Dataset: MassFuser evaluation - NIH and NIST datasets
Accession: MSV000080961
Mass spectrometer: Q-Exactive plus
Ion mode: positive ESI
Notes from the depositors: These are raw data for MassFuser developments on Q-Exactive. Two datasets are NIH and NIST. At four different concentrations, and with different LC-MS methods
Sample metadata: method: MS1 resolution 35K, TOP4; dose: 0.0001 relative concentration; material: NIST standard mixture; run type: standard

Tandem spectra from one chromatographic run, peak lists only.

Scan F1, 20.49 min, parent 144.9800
62.9295 157
85.0398 13
103.9556 115
116.9720 18
118.9674 14
121.9662 999
122.9699 14
144.9823 39

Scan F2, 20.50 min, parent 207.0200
80.9482 143
83.0611 33
115.9643 999
116.9727 18
124.0875 37
133.9749 326
138.9805 17
148.0871 66
156.9916 38
165.1138 145
165.9912 112
166.0974 52
184.0018 162
190.0987 36

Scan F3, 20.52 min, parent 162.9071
90.9768 999
105.0337 227
116.9719 146
119.9749 98
121.0164 626
122.0715 391
123.0800 92
134.9622 110
139.0270 721

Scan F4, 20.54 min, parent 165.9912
59.0610 22
80.9482 18
81.0424 30
83.0606 70
84.0446 57
84.9460 16
84.9601 24
102.9565 18
107.0605 86
115.9644 104
116.9720 44
123.0918 15
124.0872 999
125.0712 101
125.0823 110
125.9724 16
133.9745 35
148.0871 131
149.0727 28
149.0819 14
149.0911 17

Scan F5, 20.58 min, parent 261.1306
58.0656 100
80.9482 32
90.9769 37
102.0639 23
107.9671 38
143.1502 23
176.0004 37
194.0114 145
261.1311 999

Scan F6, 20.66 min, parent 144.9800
62.9295 166
103.9557 119
116.9721 20
118.9675 12
121.9663 999
122.9700 14
144.9824 37

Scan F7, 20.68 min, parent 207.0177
80.9481 112
81.0428 11
83.0606 20
115.9642 999
116.9725 20
124.0873 50
133.9748 306
142.9757 10
148.0871 47
149.0603 16
149.0713 18
156.9907 36
164.1197 10
165.1137 204
165.9911 102
166.0979 61
184.0019 149
190.0979 42

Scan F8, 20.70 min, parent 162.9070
54.0580 87
90.9769 999
97.0854 109
105.0334 134
116.9717 155
117.9797 122
121.0161 490
121.0760 117
122.0715 556
122.0836 122
139.0267 605

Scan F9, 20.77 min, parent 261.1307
58.0659 29
81.9154 21
90.9771 31
107.9671 46
176.0007 30
194.0121 108
194.8965 25
261.1311 999

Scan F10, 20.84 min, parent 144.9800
62.9295 156
85.0398 11
103.9556 121
116.9721 13
121.9662 999
122.9699 13
144.9822 37

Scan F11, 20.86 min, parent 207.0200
58.0656 16
73.0652 15
80.9481 143
83.0605 18
102.9569 11
107.0608 15
115.9642 999
116.9724 22
124.0871 37
133.9749 320
138.9805 13
148.0873 58
149.0719 12
156.9909 47
165.1137 229
165.9913 108
166.0981 61
184.0020 176
190.0977 41

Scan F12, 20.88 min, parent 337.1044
64.9779 108
80.9482 264
90.9768 137
103.9456 62
132.9876 80
184.8894 285
337.1047 999

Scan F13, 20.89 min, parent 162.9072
65.0504 79
90.9768 999
117.9797 140
121.0163 559
122.0713 395
139.0269 589
140.0825 111

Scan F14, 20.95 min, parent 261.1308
58.0656 48
107.9667 49
171.8126 25
176.0008 29
194.0115 112
261.1311 999

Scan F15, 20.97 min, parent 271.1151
64.9779 21
135.0030 139
192.9427 23
225.1102 40
230.1405 50
271.1150 999

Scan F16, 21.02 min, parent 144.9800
62.9295 148
103.9557 124
116.9721 12
121.9663 999
122.9699 13
144.9823 35

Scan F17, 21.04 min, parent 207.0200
58.0658 20
73.0650 12
80.9481 132
83.0605 23
115.9642 999
116.9728 36
124.0871 56
133.9748 380
138.9801 22
142.9751 17
148.0868 74
149.0709 17
156.9913 26
165.1138 203
165.9913 94
166.0973 58
184.0013 135
190.0982 27

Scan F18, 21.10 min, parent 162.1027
70.0911 20
90.9768 210
116.9721 56
117.9798 32
121.0159 225
121.0763 33
122.0713 30
122.0842 33
128.0322 27
139.0269 230
154.0624 22
162.1026 999

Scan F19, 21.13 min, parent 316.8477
80.9481 999
90.9764 124
107.9668 104
150.8245 58
190.9249 59

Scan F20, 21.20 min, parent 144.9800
62.9295 145
103.9557 118
121.9663 999
122.9700 14
144.9823 35

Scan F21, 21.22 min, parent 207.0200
58.0656 19
73.0653 25
80.9481 100
80.9818 13
81.0426 12
83.0606 29
115.9642 999
116.9727 18
124.0870 52
133.9749 309
148.0873 51
149.0715 13
156.9907 47
165.1136 240
165.9910 96
166.0976 86
184.0020 150
190.0977 63

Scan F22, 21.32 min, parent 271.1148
135.0028 173
148.0872 28
162.9981 39
198.0532 24
225.1093 56
271.1151 999

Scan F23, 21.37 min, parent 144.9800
62.9295 158
103.9556 124
121.9662 999
122.9698 14
144.9822 33

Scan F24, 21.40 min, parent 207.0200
58.0658 15
73.0653 26
80.1074 16
80.9481 125
83.0609 72
107.0608 18
115.9642 999
116.0532 21
116.9724 29
124.0873 72
129.9009 15
133.9747 272
148.0872 75
156.9910 30
165.1136 228
165.9918 92
166.0977 96
184.0017 144
190.0975 27

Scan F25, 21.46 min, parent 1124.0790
113.8583 77
118.1129 57
271.2091 64
476.8594 68
557.0378 74
559.5175 999
560.5182 90
587.5491 986
588.5475 109
775.4888 84
871.0417 70
1066.4995 76

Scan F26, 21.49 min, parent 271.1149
59.9382 22
135.0032 195
148.0876 30
192.8380 30
230.1404 54
271.1150 999

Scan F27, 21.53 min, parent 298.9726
71.9716 20
90.9767 344
122.9843 22
127.8521 22
135.0838 22
162.9979 999
184.8893 114
230.9842 27
256.9799 24
291.9603 24

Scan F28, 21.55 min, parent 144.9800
62.9295 158
103.9556 138
121.9662 999
122.9698 13
144.9823 35

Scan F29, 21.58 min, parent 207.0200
58.0655 27
71.9018 22
73.0650 39
80.9481 107
83.0606 41
107.0601 26
115.9642 999
116.9720 23
123.0441 31
124.0871 106
133.9747 333
148.0870 120
149.0705 23
156.9907 30
165.1137 316
165.9911 95
166.0978 103
184.0015 120
190.0976 30

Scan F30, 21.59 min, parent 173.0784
59.0609 24
68.0630 22
96.8698 21
101.9732 24
107.8450 20
108.0835 22
113.0706 37
125.1234 23
130.0614 230
131.0818 206
167.0132 25
173.0787 999

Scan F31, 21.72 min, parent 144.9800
62.9295 158
103.9556 138
121.9662 999
122.9699 14
144.9823 34

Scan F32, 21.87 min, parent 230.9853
90.9767 439
104.0089 37
107.0606 34
118.9495 71
120.9658 41
121.9732 178
123.0162 28
123.9731 29
135.0032 46
148.0875 56
149.0718 146
162.9979 999
165.9632 162
167.9626 32
189.1144 127
190.0976 68
214.0692 32

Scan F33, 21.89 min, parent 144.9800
62.9295 156
103.9556 120
121.9662 999
122.9699 12
144.9822 38

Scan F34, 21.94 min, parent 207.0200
58.0658 65
73.0654 39
81.0426 40
115.9642 999
133.9749 365
148.0871 73
156.9904 37
165.1135 460
165.9916 111
166.0977 156
184.0018 123
190.0981 55

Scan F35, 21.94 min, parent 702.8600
59.0497 70
90.9767 505
158.9643 700
178.8832 39
219.8722 38
226.9520 999
294.9367 41
362.9263 49

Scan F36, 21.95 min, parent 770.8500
90.9766 465
158.9643 679
226.9519 999
318.7704 63
362.9287 111
685.0054 65

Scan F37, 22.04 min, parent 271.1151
135.0032 304
162.9982 51
271.1151 999

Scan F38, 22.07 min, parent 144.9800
62.9295 156
103.9556 125
121.9663 999
122.9698 13
144.9823 36

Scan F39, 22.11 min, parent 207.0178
58.0656 47
73.0651 77
83.0605 44
115.9643 999
133.9750 275
148.0874 94
165.1134 568
165.9918 61
166.0978 210
184.0019 165
190.0974 98

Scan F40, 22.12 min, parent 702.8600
56.9461 25
90.9767 575
127.0623 30
158.9643 530
183.1815 35
202.8857 35
226.9520 999
227.2007 54
319.2393 36
350.1838 41
362.9252 44
365.3432 37
679.1545 42

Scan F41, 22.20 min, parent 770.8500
53.0191 35
90.9768 445
158.9641 614
159.1898 45
163.0020 39
226.9518 999
295.3266 50
362.9305 142

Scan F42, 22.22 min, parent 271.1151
133.9664 24
135.0028 303
162.9982 57
179.1933 27
271.1148 999

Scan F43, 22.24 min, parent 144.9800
62.9295 152
103.9556 137
121.9662 999
122.9698 14
144.9822 37

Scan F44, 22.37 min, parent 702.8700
59.0496 20
71.8847 20
90.9766 490
158.9642 542
189.8614 25
200.1013 22
226.9518 999
226.9742 38
362.9272 144
595.4244 24
613.5770 26

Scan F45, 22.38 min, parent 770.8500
90.9767 387
158.9642 585
211.7937 37
226.9518 999
362.9275 136
430.9131 48
719.5903 39

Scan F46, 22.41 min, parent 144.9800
62.9295 145
103.9556 132
121.9662 999
122.9699 14
144.9823 37

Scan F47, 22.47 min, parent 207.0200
51.9832 32
83.0607 54
115.9643 999
124.0874 98
133.9747 352
148.0876 197
149.0721 66
165.1138 516
166.0980 201
184.0025 75
189.1140 47
190.0980 88

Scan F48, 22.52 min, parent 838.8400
53.9435 34
67.0808 36
72.0655 42
90.9767 302
158.9642 450
226.9517 999
294.9368 56
362.9290 185
369.9232 51
430.9172 71
588.7659 49
754.9177 52

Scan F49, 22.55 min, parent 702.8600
59.0495 29
90.9768 544
107.8935 27
158.9642 657
161.0346 22
226.9516 999
294.9383 28
362.9267 52

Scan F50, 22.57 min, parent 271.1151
57.9273 24
135.0032 301
162.9976 54
271.1153 999

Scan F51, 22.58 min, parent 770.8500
90.9768 502
121.1255 35
158.9644 582
226.9519 999
362.9264 83
449.1126 46
768.9171 38

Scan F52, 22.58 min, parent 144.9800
62.9295 164
103.9556 133
121.9662 999
122.9698 15
144.9823 34

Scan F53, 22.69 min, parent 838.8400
62.0464 39
90.9764 349
98.1207 50
127.0132 42
158.9642 666
226.9514 999
245.9933 48
362.9278 93
430.9134 107

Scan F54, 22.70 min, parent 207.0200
58.0656 64
94.1191 40
115.9642 999
124.0874 55
133.9747 274
148.0867 77
165.1138 491
166.0981 92
184.0013 107
190.0974 95

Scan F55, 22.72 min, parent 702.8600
59.0498 30
90.9767 480
133.0215 19
158.9642 566
226.9518 999
261.7516 23
294.9385 24
298.7591 18
362.9268 145

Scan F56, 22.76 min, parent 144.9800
62.9295 144
103.9556 136
121.9662 999
122.9699 13
144.9822 34

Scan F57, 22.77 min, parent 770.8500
87.8783 26
90.9767 484
91.8792 30
108.9740 34
158.9642 712
226.9518 999
266.0896 33
362.9272 168
405.7369 31
446.1174 34
676.4479 43
754.6370 38

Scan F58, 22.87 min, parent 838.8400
90.9767 381
158.9641 522
201.9561 34
226.9516 999
362.9272 161
381.2032 37
430.9185 75
519.9703 43
657.4141 43
695.7001 41

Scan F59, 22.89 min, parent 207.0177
51.0355 35
58.0658 45
73.0653 49
81.0425 48
83.0604 87
109.0899 45
115.9641 999
116.0534 49
124.0869 66
133.0661 46
133.9747 418
148.0871 165
164.1187 51
165.1139 457
165.9911 51
166.0979 191
184.0020 215
189.0928 52
190.0979 187

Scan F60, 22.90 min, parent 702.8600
59.0498 17
63.9058 17
90.9767 402
98.1128 17
158.9644 542
171.9044 17
226.9517 999
294.9395 37
362.9270 150
430.9126 27

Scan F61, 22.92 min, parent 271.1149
63.0308 21
68.8826 24
75.0357 27
86.9850 25
135.0031 269
162.9980 67
225.1093 36
230.1405 33
231.1276 28
271.1148 999

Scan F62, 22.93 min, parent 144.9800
62.9295 164
103.9556 148
121.9662 999
122.9699 12
144.9822 33

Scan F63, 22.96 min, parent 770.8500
90.9767 396
158.9641 485
226.9516 999
362.9265 105
384.4724 30
430.9099 39
439.9551 27
531.2298 26
